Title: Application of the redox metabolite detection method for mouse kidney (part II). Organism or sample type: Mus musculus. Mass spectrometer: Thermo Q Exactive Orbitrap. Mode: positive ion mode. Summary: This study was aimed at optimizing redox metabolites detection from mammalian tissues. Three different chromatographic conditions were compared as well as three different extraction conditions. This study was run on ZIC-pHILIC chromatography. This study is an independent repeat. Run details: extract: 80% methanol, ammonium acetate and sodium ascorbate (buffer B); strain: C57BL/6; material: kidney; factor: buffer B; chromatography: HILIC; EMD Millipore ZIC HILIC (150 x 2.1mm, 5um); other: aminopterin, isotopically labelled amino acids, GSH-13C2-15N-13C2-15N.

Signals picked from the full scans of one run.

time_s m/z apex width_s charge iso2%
241 438.379 6.7e4 22 - -
242 189.123 9.8e5 25 - -
242 113.035 7.3e5 18 - -
242 148.982 3.8e5 21 - -
242 164.956 2.2e5 21 - -
242 230.139 2.0e5 22 - -
242 144.102 1.2e5 28 - -
242 216.123 7.2e4 13 - -
242 312.167 7.2e4 15 - -
242 248.160 6.7e4 15 - -
242 86.060 6.4e4 19 - -
242 178.131 6.3e4 28 - -
244 213.030 4.6e5 18 - -
244 160.097 2.3e5 24 - -
244 234.133 1.9e5 25 - -
244 235.012 1.9e5 22 - -
244 180.069 1.2e5 22 - -
244 74.098 1.1e5 56 - -
244 236.113 7.0e4 31 - -
245 229.004 3.7e5 19 - -
245 174.022 3.0e5 24 - -
245 194.052 2.4e5 21 - -
245 245.113 2.1e5 24 - -
245 173.100 1.6e5 22 - -
245 100.076 1.5e5 59 - -
245 192.047 1.4e5 21 - -
245 212.090 1.3e5 18 - -
245 282.142 1.0e5 25 - -
245 192.045 9.7e4 22 - -
245 261.164 9.6e4 25 - -
245 905.835 8.3e4 40 - -
247 197.128 1.1e5 21 - -
247 190.127 1.0e5 19 - -
247 227.102 7.9e4 25 - -
247 304.150 7.6e4 19 - -
247 112.076 7.6e4 12 - -
247 394.353 6.8e4 19 - -
248 346.222 3.5e5 27 1 -
248 118.086 2.1e5 16 - -
248 260.020 1.4e5 67 - -
248 349.208 1.0e5 24 - -
248 620.437 6.5e4 19 - -
250 251.077 6.6e5 19 - -
250 260.160 5.8e5 36 - -
250 262.176 5.5e5 22 1 -
250 215.102 3.5e5 42 - -
250 186.076 3.0e5 46 - -
250 421.335 2.7e5 163 - -
250 138.034 1.8e5 18 - -
250 135.026 1.8e5 18 - -
250 268.103 1.7e5 28 - -
250 328.011 1.3e5 112 - -
250 199.108 1.3e5 22 - -
250 275.160 1.1e5 41 - -
250 256.118 1.0e5 24 - -
250 317.207 9.6e4 19 - -
250 333.148 9.1e4 30 - -
250 261.242 9.1e4 37 - -
250 298.096 7.2e4 7 - -
250 72.081 7.2e4 36 - -
250 312.191 7.2e4 22 - -
250 848.770 6.9e4 21 - -
250 193.064 6.7e4 16 - -
250 435.301 6.6e4 53 - -
250 289.033 6.5e4 9 - -
250 815.696 6.4e4 27 - -
250 74.060 6.3e4 18 - -
251 296.135 2.5e5 18 - -
251 207.159 1.7e5 191 - -
251 283.140 8.1e4 18 - -
253 290.207 1.5e5 15 - -
253 236.106 1.2e5 22 - -
253 220.103 1.1e5 10 - -
253 877.804 9.7e4 110 - -
253 382.128 9.6e4 21 - -
253 765.562 6.6e4 19 - -
254 135.030 9.4e5 21 - -
254 202.107 5.1e5 22 - -
254 436.342 3.3e5 180 - -
254 276.126 2.1e5 30 - -
254 361.208 1.3e5 27 - -
254 240.142 1.1e5 87 - -
254 340.268 9.1e4 86 - -
254 364.136 9.1e4 62 - -
254 155.154 7.4e4 30 - -
254 219.043 7.0e4 45 - -
254 89.060 7.0e4 13 - -
256 180.087 8.3e5 33 1 -
256 238.038 4.6e5 64 - -
256 157.097 3.4e5 22 - -
256 258.109 1.7e5 28 - -
256 324.091 1.3e5 21 - -
256 208.081 1.2e5 25 - -
256 132.065 1.2e5 27 - -
256 291.172 1.1e5 19 - -
256 222.023 1.1e5 43 - -
256 293.207 1.0e5 24 - -
256 249.144 8.1e4 15 - -
256 204.050 6.9e4 10 - -
257 258.073 5.5e5 24 1 -
257 265.175 3.7e5 21 - -
257 240.071 3.3e5 25 - -
257 369.149 2.8e5 22 - -
257 273.144 2.6e5 24 - -
257 366.141 2.5e5 27 - -
257 318.202 2.3e5 22 - -
257 279.095 1.7e5 22 - -
257 246.114 1.7e5 19 - -
257 340.102 1.5e5 22 - -
257 245.027 1.2e5 27 - -
257 282.982 1.2e5 22 - -
257 98.024 6.8e4 13 - -
257 250.086 6.8e4 16 - -
257 361.087 6.4e4 16 - -
259 184.097 2.3e5 21 - -
259 368.154 9.4e4 18 - -
259 240.035 8.2e4 22 - -
259 282.191 6.4e4 16 - -
260 161.056 3.3e5 15 - -
260 267.008 2.5e5 24 - -
260 295.069 1.2e5 18 - -
260 316.150 9.6e4 27 - -
260 169.133 7.7e4 39 - -
260 286.212 7.1e4 22 - -
260 124.039 6.7e4 7 - -
260 431.384 6.5e4 28 - -
262 251.185 1.6e5 139 - -
262 90.055 1.0e5 34 - -
263 177.106 5.1e5 37 - -
263 355.172 3.6e5 15 - -
263 172.115 2.6e5 182 - -
263 319.186 7.9e4 22 - -
263 139.123 7.8e4 36 - -
263 192.168 7.3e4 21 - -
263 177.148 6.7e4 18 - -
265 391.284 3.9e5 188 - -
265 381.187 1.9e5 22 - -
265 235.075 1.0e5 27 - -
265 274.165 8.8e4 37 - -
265 177.095 6.8e4 21 - -
266 157.170 3.8e5 50 - -
266 271.092 3.5e5 24 - -
266 308.127 1.9e5 30 - -
266 136.054 1.2e5 16 - -
266 233.915 1.1e5 90 - -
266 401.346 7.0e4 18 - -
266 312.167 6.7e4 12 - -
268 146.980 6.2e5 154 - -
268 143.081 6.2e5 21 1 -
268 203.103 5.3e5 24 - -
268 136.056 4.2e5 10 - -
268 297.181 3.2e5 28 1 -
268 192.032 2.7e5 53 - -
268 160.079 1.8e5 36 - -
268 360.213 1.7e5 28 - -
268 240.170 1.7e5 27 - -
268 215.139 1.5e5 42 - -
268 113.060 8.6e4 99 - -
268 347.149 7.2e4 19 - -
268 115.123 6.9e4 31 - -
269 176.092 9.1e5 25 - -
269 178.053 2.2e5 30 - -
269 247.055 1.2e5 34 - -
269 136.053 8.9e4 10 - -
269 105.954 8.1e4 56 - -
269 620.437 6.8e4 10 - -
271 407.269 3.1e5 170 - -
271 244.191 7.5e4 24 - -
271 417.040 6.5e4 27 - -
272 137.059 9.9e5 21 1 -
272 263.069 8.3e5 34 - -
272 119.035 3.1e5 21 - -
272 259.201 2.7e5 37 - -
272 191.066 1.2e5 18 - -
272 432.238 7.3e4 19 - -
272 436.229 6.7e4 21 - -
272 152.057 6.6e4 13 - -
272 89.060 6.5e4 21 - -
274 139.042 1.3e5 19 - -
274 221.149 8.9e4 16 - -
274 848.770 7.6e4 18 - -
274 327.078 6.4e4 12 - -
274 215.158 6.3e4 25 - -
275 277.049 4.3e5 40 - -
275 311.164 2.8e5 146 - -
275 136.066 1.9e5 18 - -
275 128.953 1.7e5 18 - -
275 249.120 1.7e5 13 - -
275 488.358 9.0e4 39 - -
275 438.379 7.3e4 49 - -
275 153.091 6.5e4 19 - -
277 339.264 3.8e5 141 - -
277 189.041 2.1e5 24 - -
278 199.071 3.7e5 22 - -
278 192.087 2.5e5 16 - -
278 239.064 1.8e5 21 - -
278 151.061 1.3e5 18 - -
278 127.050 1.3e5 21 - -
278 264.073 9.5e4 27 - -
278 132.011 9.4e4 52 - -
278 117.102 9.2e4 61 - -
278 115.087 8.1e4 21 - -
278 155.118 8.0e4 30 - -
278 931.850 7.5e4 28 - -
278 221.075 7.1e4 6 - -
280 260.149 7.0e5 22 1 -
280 210.134 2.2e5 21 - -
280 250.111 2.0e5 25 - -
280 255.038 1.6e5 21 - -
280 240.134 1.5e5 33 - -
280 188.055 1.3e5 24 - -
280 414.199 1.1e5 24 - -
280 253.093 1.0e5 15 - -
280 192.102 9.9e4 25 - -
280 193.143 9.5e4 98 - -
280 279.132 8.2e4 15 - -
280 167.107 6.6e4 39 - -
281 182.030 4.9e5 21 - -
281 285.155 4.0e5 27 - -
281 218.134 2.9e5 18 - -
281 146.081 2.2e5 22 - -
281 412.164 1.9e5 27 - -
281 86.060 1.0e5 53 - -
281 162.099 6.7e4 16 - -
281 330.141 6.4e4 10 - -
283 227.125 9.8e5 15 1 -
283 457.221 3.2e5 25 - -
283 218.128 2.1e5 22 - -
283 190.033 1.4e5 21 - -
283 152.022 1.1e5 16 - -
283 371.316 9.7e4 93 - -
283 291.049 9.0e4 19 - -
283 85.028 9.0e4 24 - -
283 251.000 8.9e4 39 - -
283 89.107 8.9e4 36 - -
283 167.076 8.0e4 12 - -
283 366.152 8.0e4 12 - -
283 142.032 7.9e4 16 - -
284 129.105 4.8e5 9 - -
284 136.048 2.9e5 19 - -
284 115.063 2.0e5 18 - -
284 166.078 1.9e5 15 - -
284 301.025 1.4e5 34 - -
284 275.075 7.1e4 18 - -
286 339.141 3.2e5 16 - -
286 434.145 1.8e5 22 - -
286 175.107 8.8e4 31 - -
286 155.045 8.3e4 18 - -
286 450.120 6.4e4 12 - -
287 380.118 1.0e5 7 - -
287 344.207 8.9e4 28 - -
288 209.154 1.3e5 71 - -
288 114.062 1.2e5 19 - -
288 247.166 8.5e4 43 - -
288 348.213 6.7e4 21 - -
290 146.117 5.8e5 25 - -
290 289.040 5.3e5 25 - -
290 285.051 3.3e5 34 - -
290 180.032 2.7e5 19 - -
290 242.066 2.6e5 21 - -
290 814.573 2.5e5 18 - -
290 828.551 2.3e5 19 - -
290 756.552 1.7e5 21 - -
290 295.059 1.6e5 34 - -
290 112.051 1.6e5 28 - -
290 518.322 1.2e5 22 - -
290 156.066 1.2e5 25 - -
290 319.194 9.6e4 19 - -
290 299.118 8.9e4 19 - -
290 293.044 8.3e4 12 - -
290 576.411 7.5e4 65 - -
290 268.127 6.7e4 21 - -
290 394.353 6.4e4 7 - -
291 234.077 8.4e5 16 - -
291 166.080 3.7e5 21 - -
291 248.064 3.4e5 15 - -
291 103.054 3.2e5 21 - -
291 166.093 3.1e5 16 - -
291 725.557 2.1e5 19 1 -
291 129.066 1.8e5 21 - -
291 210.050 1.8e5 25 - -
291 264.038 1.3e5 21 - -
291 107.049 1.1e5 24 - -
291 317.041 9.9e4 12 - -
291 236.113 8.3e4 30 - -
293 250.051 4.9e5 22 - -
293 166.079 4.3e5 16 - -
293 131.049 2.9e5 18 - -
293 361.139 1.8e5 25 - -
293 120.076 1.2e5 18 - -
293 91.054 1.0e5 9 - -
293 174.076 9.8e4 30 - -
293 226.024 9.0e4 13 - -
293 77.038 8.8e4 15 - -
293 335.193 7.3e4 9 - -
294 283.032 9.3e5 13 1 8
294 413.138 8.3e5 22 1 -
294 298.114 7.0e5 21 - -
294 149.060 4.7e5 21 - -
294 371.032 3.2e5 16 - -
294 511.129 2.9e5 12 - -
294 533.111 2.8e5 18 - -
294 230.082 2.3e5 15 - -
294 478.147 2.3e5 12 - -
294 223.069 1.6e5 16 - -
294 269.124 1.5e5 24 - -
294 158.123 1.3e5 18 - -
294 449.010 1.2e5 18 - -
294 171.100 1.2e5 56 - -
294 188.068 1.1e5 15 - -
294 317.207 9.9e4 28 - -
294 829.554 9.8e4 22 - -
294 243.041 8.9e4 12 - -
294 173.165 6.9e4 56 - -
296 318.191 6.3e5 25 - -
296 255.145 4.4e5 28 1 -
296 454.120 4.0e5 16 1 -
296 167.083 2.2e5 19 - -
296 246.056 1.2e5 12 - -
296 519.114 1.1e5 10 - -
296 316.212 1.0e5 22 - -
296 757.555 9.8e4 9 - -
296 370.036 9.6e4 16 - -
296 354.285 9.6e4 123 - -
296 128.101 8.4e4 13 - -
296 349.050 8.2e4 19 - -
296 844.525 7.7e4 12 - -
296 208.191 7.1e4 10 - -
296 135.080 7.0e4 9 - -
297 241.154 8.2e5 24 1 -
297 201.087 7.8e5 34 1 -
297 221.059 4.3e5 29 - -
297 175.110 3.5e5 19 - -
297 150.076 3.4e5 24 - -
297 305.014 2.5e5 24 - -
297 181.053 2.5e5 22 - -
297 413.124 2.3e5 24 - -
297 322.106 2.2e5 29 - -
297 205.097 2.0e5 19 - -
297 330.059 1.9e5 27 - -
297 415.042 1.3e5 34 - -
297 470.094 1.1e5 15 - -
297 278.117 1.0e5 30 - -
297 387.006 9.8e4 13 - -
297 203.048 9.2e4 41 - -
297 125.096 6.9e4 7 - -
297 290.134 6.8e4 10 - -
297 105.954 6.6e4 13 - -
297 747.608 6.3e4 10 - -
299 289.175 6.7e5 22 - -
299 403.097 4.5e5 10 - -
299 250.104 2.9e5 16 - -
299 242.222 2.1e5 61 - -
299 246.145 1.7e5 95 - -
299 253.118 1.2e5 38 - -
299 317.150 9.9e4 102 - -
299 121.078 8.4e4 15 - -
299 383.148 8.1e4 21 - -
299 555.092 7.9e4 18 - -
299 344.138 7.9e4 10 - -
299 242.113 7.2e4 10 - -
300 420.332 9.6e5 207 - -
300 312.152 4.0e5 13 - -
300 338.087 3.5e5 21 - -
300 158.124 2.4e5 12 - -
300 114.038 1.9e5 19 - -
300 158.111 1.8e5 18 - -
300 362.120 1.5e5 10 - -
300 226.180 1.3e5 68 - -
300 301.139 1.3e5 15 - -
300 211.180 1.0e5 34 - -
300 246.110 8.5e4 7 - -
300 120.089 8.2e4 15 - -
300 449.366 8.0e4 9 - -
300 342.191 7.8e4 7 - -
302 122.027 1.2e5 18 - -
302 166.098 9.7e4 10 - -
302 114.055 8.3e4 34 - -
303 276.180 7.2e5 24 1 -
303 356.279 3.1e5 171 - -
303 171.138 2.1e5 158 - -
303 448.290 1.5e5 37 - -
303 272.149 1.2e5 34 - -
303 141.091 1.1e5 49 - -
303 252.053 1.1e5 29 - -
303 343.134 8.3e4 9 - -
303 399.347 6.9e4 41 - -
305 130.086 9.0e5 38 - -
305 139.098 4.8e5 19 - -
305 119.035 4.3e5 7 - -
305 399.250 2.1e5 180 - -
305 205.133 1.3e5 25 - -
305 233.149 1.0e5 16 - -
305 358.980 9.1e4 78 - -
305 435.301 7.2e4 21 - -
306 137.054 6.0e5 21 - -
306 240.109 5.6e5 32 - -
306 184.024 3.1e5 18 - -
306 434.335 1.3e5 80 - -
306 620.437 9.8e4 25 - -
